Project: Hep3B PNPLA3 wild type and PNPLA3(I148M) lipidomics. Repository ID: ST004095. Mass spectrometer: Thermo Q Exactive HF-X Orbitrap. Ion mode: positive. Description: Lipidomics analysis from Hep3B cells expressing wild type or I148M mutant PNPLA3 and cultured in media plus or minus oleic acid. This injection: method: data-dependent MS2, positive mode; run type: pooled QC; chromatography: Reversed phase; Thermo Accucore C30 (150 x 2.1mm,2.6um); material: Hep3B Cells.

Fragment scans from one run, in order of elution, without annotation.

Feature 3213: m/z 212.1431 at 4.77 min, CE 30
mz,intensity
72.0480,12
81.9176,11
89.0601,34
128.1025,10
133.0857,25
195.1227,45
212.1431,100

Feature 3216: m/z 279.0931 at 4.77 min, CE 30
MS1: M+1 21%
mz,intensity
52.0457,6
90.0267,8
128.1022,7
243.8940,7
258.1541,7
279.0930,100

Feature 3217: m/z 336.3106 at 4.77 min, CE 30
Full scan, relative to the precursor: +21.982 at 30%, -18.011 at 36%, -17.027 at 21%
mz,intensity
52.9465,35
55.0743,30
56.9015,37
61.9919,43
130.0613,29
174.2253,32
214.2168,100
214.2294,65
226.7928,33

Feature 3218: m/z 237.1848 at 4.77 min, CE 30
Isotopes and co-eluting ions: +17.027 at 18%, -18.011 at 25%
mz,intensity
54.0410,25
54.2472,23
68.8502,24
108.2228,25
120.3031,29
149.0240,22
204.7426,25
214.6445,100
217.3681,23
235.5080,26

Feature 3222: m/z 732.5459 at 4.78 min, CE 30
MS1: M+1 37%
mz,intensity
89.0600,46
142.9595,41
168.8272,34
214.8070,100
214.8185,65
302.7990,48
532.1176,39

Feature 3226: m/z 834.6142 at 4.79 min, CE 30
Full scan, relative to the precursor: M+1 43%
mz,intensity
62.0812,13
86.0672,12
89.0600,21
210.7752,48
210.7879,100
245.2716,12
257.9179,12
302.7959,37
357.8002,12
541.4458,15

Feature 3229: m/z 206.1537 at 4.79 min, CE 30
mz,intensity
62.0609,11
179.1357,5
183.0382,9
206.1536,100

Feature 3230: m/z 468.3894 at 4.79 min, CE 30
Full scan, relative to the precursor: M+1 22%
mz,intensity
89.0600,52
133.0857,33
141.0361,29
162.9893,29
214.0462,100
223.7993,30
302.7965,50
330.0096,30
441.8220,42
463.0900,33

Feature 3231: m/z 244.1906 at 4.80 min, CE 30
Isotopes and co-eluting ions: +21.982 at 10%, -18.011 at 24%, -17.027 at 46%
mz,intensity
61.9890,100
117.0100,77
171.1769,82

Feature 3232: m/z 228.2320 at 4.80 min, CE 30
mz,intensity
55.9615,13
60.0166,11
66.9779,11
84.9603,16
149.0598,15
163.9643,13
205.0393,25
228.2320,100

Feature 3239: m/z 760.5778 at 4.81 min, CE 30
mz,intensity
62.0861,46
89.0602,68
104.0658,40
133.0861,53
302.7854,100
302.8043,43
335.7179,44
346.1487,39
357.7587,39
384.3249,65

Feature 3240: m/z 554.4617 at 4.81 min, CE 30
mz,intensity
62.0497,57
62.0512,56
160.1479,48
238.2908,47
302.7813,100
302.8000,100
368.1673,57
377.0256,46
381.1629,49
432.4596,51

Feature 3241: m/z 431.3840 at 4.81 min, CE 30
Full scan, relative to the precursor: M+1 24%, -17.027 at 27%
mz,intensity
61.9840,70
62.0739,71
95.0427,67
108.1047,73
120.0740,66
153.9664,77
262.2479,60
302.7939,100
329.1234,71
332.9705,65

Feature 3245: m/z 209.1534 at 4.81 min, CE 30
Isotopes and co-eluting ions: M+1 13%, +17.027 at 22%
mz,intensity
61.9874,34
84.9601,68
93.1170,27
112.8784,37
115.8933,33
119.1160,26
140.9164,34
142.8247,32
209.1534,100

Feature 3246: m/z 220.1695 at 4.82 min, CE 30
mz,intensity
58.0192,8
182.9925,10
206.9853,9
220.1692,100

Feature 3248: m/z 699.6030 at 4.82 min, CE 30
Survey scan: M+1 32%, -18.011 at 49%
mz,intensity
238.1864,79
275.7214,84
276.0614,76
302.7963,100
338.8383,84
379.1729,89
517.8652,80
553.7708,97
605.1312,93
635.7532,94

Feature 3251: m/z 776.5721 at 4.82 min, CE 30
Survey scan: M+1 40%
mz,intensity
74.0968,81
89.0600,90
94.9092,79
133.0858,77
147.9195,77
236.2813,85
297.2917,74
473.2351,100

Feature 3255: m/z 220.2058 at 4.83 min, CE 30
mz,intensity
60.0378,8
166.1154,10
214.0007,37
220.2056,100

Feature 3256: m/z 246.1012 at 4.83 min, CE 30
mz,intensity
62.0732,77
84.9601,100
106.8658,61
114.1511,58
163.9407,57
165.8769,64
177.7801,58
225.1133,65

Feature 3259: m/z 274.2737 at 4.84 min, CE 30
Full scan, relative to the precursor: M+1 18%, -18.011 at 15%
mz,intensity
83.9198,3
102.0984,3
109.1117,3
126.8501,4
195.1514,3
274.2736,100

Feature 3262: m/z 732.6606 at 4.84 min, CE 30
mz,intensity
89.0600,100
133.0856,39
173.1027,39
214.9655,49
302.7968,57
320.0348,40
359.1474,48
384.3253,50
448.7841,43
572.8090,40

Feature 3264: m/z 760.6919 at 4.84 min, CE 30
mz,intensity
62.0522,52
89.0601,53
129.0551,45
133.0856,55
250.3014,36
302.7870,100
384.3258,75
436.6652,34
450.8262,35
482.3294,42

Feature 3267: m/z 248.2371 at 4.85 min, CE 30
mz,intensity
61.9754,14
71.0454,14
193.2365,14
230.1528,17
248.2368,100

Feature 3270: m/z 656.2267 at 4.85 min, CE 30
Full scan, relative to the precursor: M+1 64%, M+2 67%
mz,intensity
53.9049,68
137.8612,62
144.8478,62
189.0576,63
190.1041,61
302.7889,100
505.2607,84
530.9561,65

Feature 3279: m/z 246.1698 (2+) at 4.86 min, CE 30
mz,intensity
51.0372,25
73.6220,29
86.6640,26
118.7097,23
168.2627,24
174.7364,23
214.6543,100
230.0738,26
302.7874,36
361.4875,25

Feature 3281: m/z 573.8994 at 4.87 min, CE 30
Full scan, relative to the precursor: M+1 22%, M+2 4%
mz,intensity
56.9483,28
59.9336,29
263.2779,30
289.2094,28
302.7896,100
378.0340,28
380.7623,31
384.2658,29
411.9785,30
485.2511,29

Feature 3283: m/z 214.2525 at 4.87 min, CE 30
mz,intensity
104.0930,15
191.0239,78
214.2523,100

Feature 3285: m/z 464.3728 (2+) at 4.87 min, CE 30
mz,intensity
73.5165,41
121.1274,41
149.7056,42
177.8350,41
200.8792,51
202.0133,46
214.6463,100
214.6582,90
346.6130,48
577.6367,50

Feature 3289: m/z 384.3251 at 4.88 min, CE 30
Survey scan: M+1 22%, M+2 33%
mz,intensity
75.0290,78
119.9706,77
217.1308,85
243.2984,88
261.0054,74
384.3255,100

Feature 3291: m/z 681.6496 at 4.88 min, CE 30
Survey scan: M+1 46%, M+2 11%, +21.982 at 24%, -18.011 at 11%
mz,intensity
100.1123,34
112.8459,6
115.9474,6
211.9484,6
302.7990,10
364.3568,23
381.3829,100
510.7537,6
645.6291,28
